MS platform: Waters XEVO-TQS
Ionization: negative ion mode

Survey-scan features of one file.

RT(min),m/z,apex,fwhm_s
7.99,281.410,3.5e7,6
7.99,281.154,3.4e7,6
7.99,281.346,3.3e7,6
7.99,281.282,3.3e7,10
7.99,281.090,3.2e7,10
7.99,280.834,3.2e7,6
7.99,280.770,2.3e7,8
7.99,280.706,1.5e7,6
8.09,403.257,3.1e7,8
8.09,403.321,2.9e7,10
8.09,403.064,2.8e7,8
8.09,403.128,2.8e7,12
8.09,403.193,2.5e7,12
8.09,402.872,2.5e7,10
8.09,403.385,2.5e7,14
8.09,403.000,2.4e7,10
8.09,403.449,2.4e7,12
8.09,402.936,2.2e7,14
8.19,178.380,4.7e7,80
8.19,181.069,3.2e7,80
8.19,180.493,3.0e7,75
8.19,179.212,3.0e7,80
8.22,178.700,5.9e7,92
8.22,178.572,5.8e7,82
8.22,179.084,5.3e7,80
8.22,179.148,4.3e7,90
8.22,180.941,3.5e7,75
8.22,178.316,2.2e7,82
8.22,179.276,1.7e7,80
8.26,178.828,6.9e7,80
8.26,178.764,6.4e7,82
8.26,178.892,6.2e7,82
8.26,178.636,6.1e7,80
8.26,179.020,6.0e7,80
8.26,178.508,5.9e7,80
8.26,178.444,5.6e7,88
8.26,180.685,3.6e7,77
8.26,180.877,3.4e7,92
8.26,180.557,3.4e7,75
8.26,181.005,3.3e7,80
8.26,180.749,3.3e7,77
8.26,180.621,3.2e7,80
8.26,180.429,2.8e7,75
8.26,180.301,1.4e7,47
8.29,178.956,6.1e7,96
8.29,180.813,3.2e7,92
8.29,181.133,2.8e7,86
8.29,180.365,2.2e7,82
8.29,181.197,1.9e7,77
8.36,146.937,1.2e7,61
8.39,156.159,2.3e7,96
8.43,282.819,1.3e8,8
8.43,282.883,1.3e8,8
8.43,282.947,1.3e8,8
8.43,283.011,1.3e8,14
8.43,283.075,1.3e8,12
8.43,283.139,1.3e8,14
8.43,283.203,1.3e8,12
8.43,283.331,1.3e8,12
8.43,283.395,1.3e8,14
8.43,283.459,1.3e8,8
8.43,283.523,1.3e8,8
8.43,283.587,1.3e8,10
8.43,283.267,1.3e8,12
8.43,282.755,1.3e8,8
8.43,283.651,1.1e8,6
8.43,282.691,1.0e8,6
8.43,283.715,6.8e7,6
8.43,284.099,5.3e7,6
8.43,284.227,5.2e7,6
8.43,284.419,5.2e7,6
8.43,284.484,4.5e7,6
8.43,155.967,3.3e7,112
8.43,157.440,2.4e7,126
8.43,158.144,2.2e7,96
8.43,248.049,1.7e7,77
8.43,224.933,1.7e7,92
8.43,224.869,1.7e7,86
8.43,224.613,1.7e7,90
8.43,224.677,1.7e7,114
8.43,224.741,1.6e7,82
8.43,253.684,1.6e7,27
8.43,224.805,1.6e7,94
8.43,136.563,1.5e7,31
8.43,257.782,1.5e7,27
8.43,224.997,1.5e7,100
8.43,253.492,1.4e7,37
8.43,224.549,1.4e7,112
8.43,253.748,1.4e7,39
8.43,226.982,1.4e7,73
8.43,253.556,1.4e7,33
8.43,253.876,1.4e7,45
8.43,253.812,1.3e7,39
8.43,257.590,1.3e7,37
8.43,226.534,1.3e7,75
8.43,224.421,1.3e7,71
8.43,226.918,1.3e7,96
8.43,257.654,1.3e7,39
8.43,226.598,1.3e7,84
8.43,253.620,1.3e7,29
8.43,258.038,1.2e7,31
8.43,226.662,1.2e7,80
8.43,226.790,1.2e7,108
8.43,253.428,1.2e7,29
8.43,224.485,1.2e7,77
8.43,248.113,1.2e7,84
8.43,257.846,1.2e7,45
8.43,257.334,1.2e7,29
8.43,341.086,1.2e7,51
8.43,254.004,1.2e7,29
8.43,226.726,1.2e7,110
8.43,226.854,1.2e7,88
8.43,341.150,1.1e7,45
8.43,136.371,1.1e7,10
8.43,257.462,1.1e7,53
8.43,341.022,1.1e7,49
8.43,225.061,1.1e7,106
8.43,341.214,1.1e7,51
8.43,257.718,1.1e7,43
8.43,278.721,1.1e7,16
8.43,249.714,1.1e7,71
8.43,257.526,1.1e7,77
8.43,253.364,1.0e7,24
8.43,254.068,1.0e7,24
8.43,347.809,1.0e7,12
8.46,459.151,1.3e8,18
8.46,459.215,1.3e8,18
8.46,459.279,1.3e8,18
8.46,459.471,1.3e8,18
8.46,459.407,1.3e8,18
8.46,459.343,1.3e8,18
8.46,459.087,1.3e8,18
8.46,459.023,1.3e8,18
8.46,458.959,1.3e8,18
8.46,459.535,1.3e8,18
8.46,458.895,1.2e8,18
8.46,459.599,1.2e8,18
8.46,459.663,9.1e7,18
8.46,458.830,8.8e7,18
8.46,459.727,6.9e7,18
8.46,459.791,6.2e7,18
8.46,459.855,6.0e7,18
8.46,459.983,6.0e7,16
8.46,459.919,5.9e7,18
8.46,460.495,5.8e7,18
8.46,460.303,5.6e7,18
8.46,458.766,5.5e7,18
8.46,460.367,5.5e7,18
8.46,460.239,5.4e7,18
8.46,460.111,5.2e7,18
8.46,460.047,5.1e7,18
8.46,460.431,4.8e7,18
8.46,460.175,4.6e7,20
8.46,460.559,4.2e7,18
8.46,460.623,3.6e7,16
8.46,155.647,3.6e7,112
8.46,460.687,3.4e7,16
8.46,155.583,3.3e7,137
8.46,157.632,3.2e7,108
8.46,157.824,3.2e7,104
8.46,157.568,2.9e7,92
8.46,158.080,2.7e7,92
8.46,460.751,2.1e7,18
8.46,458.702,2.0e7,16
8.46,156.223,1.5e7,106
8.46,461.391,1.4e7,16
8.46,461.071,1.4e7,12
8.46,461.135,1.3e7,16
8.46,461.327,1.3e7,16
8.46,253.940,1.3e7,31
8.46,461.199,1.2e7,16
8.46,461.263,1.2e7,14
8.50,155.518,3.3e7,112
8.50,158.016,2.7e7,90
8.50,155.326,2.1e7,114
8.50,159.873,1.1e7,88
8.53,155.839,3.7e7,112
8.53,156.031,3.7e7,92
8.53,155.775,3.6e7,122
8.53,155.903,3.5e7,110
8.53,156.095,3.0e7,120
8.53,157.760,2.9e7,106
8.53,157.376,2.1e7,133
8.53,157.312,1.6e7,80
8.53,395.893,1.1e7,53
8.53,159.489,1.1e7,63
8.56,155.711,3.8e7,108
8.56,157.696,3.1e7,110
8.56,155.454,2.8e7,108
8.56,157.504,2.7e7,92
8.56,410.171,1.4e7,51
8.56,409.851,1.3e7,53
8.56,396.022,1.2e7,53
8.56,159.809,1.1e7,90
8.60,157.888,3.0e7,106
8.60,326.615,1.6e7,51
8.60,409.915,1.5e7,53
8.63,505.376,2.6e7,14
8.63,505.440,2.2e7,8
8.63,409.787,1.4e7,49
8.63,410.043,1.4e7,53
8.63,159.681,1.0e7,86
8.67,157.952,3.1e7,88
8.67,410.299,1.5e7,51
8.67,158.208,1.4e7,102
8.67,313.105,1.4e7,53
8.67,396.150,1.4e7,53
8.67,395.958,1.3e7,53
8.70,313.041,1.4e7,47
8.70,410.363,1.4e7,51
8.73,325.143,1.3e8,53
8.73,340.254,2.3e7,49
8.73,409.723,1.3e7,55
8.73,340.574,1.3e7,49
8.73,169.415,1.2e7,59
8.77,325.207,1.3e8,53
8.77,339.485,7.4e7,49
8.77,325.911,3.6e7,47
8.77,339.869,2.0e7,49
8.77,410.107,1.6e7,53
8.77,147.065,1.3e7,73
8.77,313.169,1.3e7,51
8.77,312.977,1.2e7,49
8.77,310.544,1.1e7,53
8.80,325.271,1.3e8,53
8.80,168.774,4.6e7,67
8.80,168.646,4.3e7,67
8.80,340.446,1.9e7,49
8.80,247.857,1.9e7,80
8.80,312.529,1.8e7,51
8.80,409.979,1.5e7,53
8.80,326.743,1.3e7,51
8.80,312.913,1.2e7,53
8.80,395.829,1.1e7,49
8.80,395.765,1.1e7,53
8.84,62.019,5.6e7,49
8.84,325.975,4.0e7,49
8.84,326.039,4.0e7,49
8.84,312.145,3.3e7,49
8.84,312.273,3.2e7,49
8.84,311.697,3.1e7,47
8.84,312.401,3.0e7,47
8.84,340.510,1.6e7,49
8.84,312.593,1.3e7,51
8.84,313.361,1.2e7,49
8.84,312.657,1.2e7,51
8.84,160.065,1.0e7,71
8.87,325.079,1.3e8,53
8.87,311.248,1.3e8,51
8.87,311.376,1.3e8,49
8.87,61.763,5.1e7,49
8.87,61.635,4.7e7,47
8.87,326.295,4.4e7,49
8.87,326.487,3.2e7,49
8.87,326.551,2.4e7,51
8.87,169.351,1.9e7,67
8.87,247.537,1.6e7,88
8.87,396.278,1.3e7,49
8.87,341.342,1.0e7,47
8.87,396.406,1.0e7,49
8.90,324.887,1.3e8,49
8.90,325.463,1.3e8,49
8.90,310.992,1.3e8,51
8.90,324.759,1.2e8,49
8.90,339.293,9.9e7,49
8.90,339.357,9.2e7,49
8.90,326.167,4.5e7,47
8.90,326.103,3.9e7,49
8.90,326.423,3.6e7,49
8.90,168.518,3.6e7,65
8.90,324.566,2.1e7,49
8.90,339.741,2.1e7,47
8.90,339.933,2.1e7,49
8.90,298.058,1.4e7,47
8.90,396.214,1.3e7,55
8.90,312.721,1.2e7,51
8.90,297.674,1.2e7,51
8.90,249.906,1.1e7,73
8.90,298.250,1.1e7,47
8.90,327.512,1.0e7,49
8.90,424.321,1.0e7,29
8.94,325.335,1.3e8,53
8.94,324.695,9.5e7,49
8.94,339.549,5.8e7,49
8.94,324.630,5.8e7,49
8.94,297.290,5.2e7,47
8.94,62.147,5.2e7,49
8.94,338.717,4.8e7,49
8.94,325.655,4.7e7,47
8.94,168.966,4.6e7,67
8.94,326.231,4.4e7,49
8.94,325.847,3.5e7,49
8.94,312.081,3.2e7,51
8.94,168.454,2.9e7,61
8.94,311.761,2.7e7,47
8.94,339.677,2.4e7,49
8.94,339.997,2.2e7,49
8.94,247.793,2.1e7,82
8.94,340.126,2.1e7,51
8.94,339.805,2.0e7,49
8.94,247.601,1.9e7,80
8.94,410.235,1.6e7,51
8.94,327.448,1.3e7,45
8.94,297.930,1.2e7,39
8.94,297.866,1.1e7,45
8.94,159.553,1.0e7,92
8.94,249.650,1.0e7,84
8.97,325.015,1.3e8,53
8.97,324.951,1.3e8,53
8.97,325.399,1.3e8,49
8.97,310.800,1.1e8,49
8.97,310.736,9.6e7,51
8.97,338.909,8.8e7,49
8.97,338.781,6.7e7,49
8.97,297.162,5.7e7,47
8.97,61.891,5.7e7,49
8.97,61.827,5.6e7,47
8.97,297.226,5.5e7,49
8.97,61.955,5.5e7,49
8.97,61.699,4.8e7,49
8.97,169.094,4.3e7,65
8.97,61.571,3.9e7,49
8.97,312.337,3.2e7,47
8.97,61.507,3.1e7,49
8.97,338.653,3.1e7,49
8.97,312.017,3.0e7,49
8.97,62.275,2.9e7,47
8.97,340.061,2.1e7,51
8.97,247.729,1.8e7,88
8.97,247.665,1.7e7,82
8.97,327.192,1.6e7,51
8.97,327.128,1.6e7,49
8.97,327.256,1.6e7,47
8.97,327.064,1.6e7,49
8.97,297.610,1.4e7,49
8.97,327.384,1.4e7,49
8.97,327.320,1.4e7,47
8.97,327.000,1.4e7,51
9.01,310.864,1.2e8,49
9.01,339.101,1.1e8,47
9.01,339.165,1.1e8,49
9.01,339.229,1.0e8,49
9.01,339.037,1.0e8,49
9.01,338.973,9.7e7,49
9.01,338.845,7.8e7,49
9.01,62.083,5.9e7,49
9.01,297.034,5.5e7,47
9.01,168.902,4.8e7,61
9.01,168.838,4.6e7,67
9.01,169.030,4.6e7,65
9.01,168.710,4.4e7,69
9.01,169.158,4.2e7,67
9.01,62.211,4.1e7,49
9.01,168.582,4.0e7,67
9.01,296.713,3.9e7,47
9.01,169.222,3.9e7,67
9.01,325.783,3.5e7,49
9.01,296.649,2.9e7,47
9.01,155.390,2.6e7,110
9.01,340.318,2.2e7,51
9.01,61.443,2.0e7,49
9.01,296.585,1.7e7,47
9.01,247.921,1.7e7,90
9.01,247.985,1.7e7,88
9.01,326.871,1.6e7,49
9.01,247.409,1.4e7,80
9.01,338.589,1.3e7,47
9.01,297.738,1.3e7,53
9.01,297.802,1.2e7,43
9.04,311.056,1.3e8,51
9.04,311.312,1.3e8,51
9.04,311.184,1.3e8,51
9.04,310.928,1.3e8,51
9.04,324.823,1.3e8,49
9.04,311.440,1.2e8,49
9.04,325.527,1.1e8,49
9.04,311.504,9.3e7,49
9.04,339.421,8.9e7,47
9.04,310.672,8.0e7,49
9.04,297.354,4.8e7,49
9.04,296.777,4.3e7,49
9.04,297.418,4.2e7,49
9.04,326.359,3.8e7,49
9.04,339.613,3.4e7,49
9.04,325.719,3.4e7,49
9.04,312.209,3.3e7,49
9.04,311.953,3.0e7,47
9.04,311.889,2.9e7,47
9.04,169.287,2.9e7,65
9.04,311.825,2.6e7,47
9.04,340.189,2.5e7,49
9.04,340.382,2.3e7,49
9.04,326.679,1.7e7,47
9.04,326.936,1.6e7,49
9.04,326.807,1.5e7,47
9.04,298.186,1.3e7,45
9.04,297.994,1.2e7,49
9.04,410.427,1.2e7,51
9.04,247.345,1.1e7,88
9.04,298.122,1.1e7,51
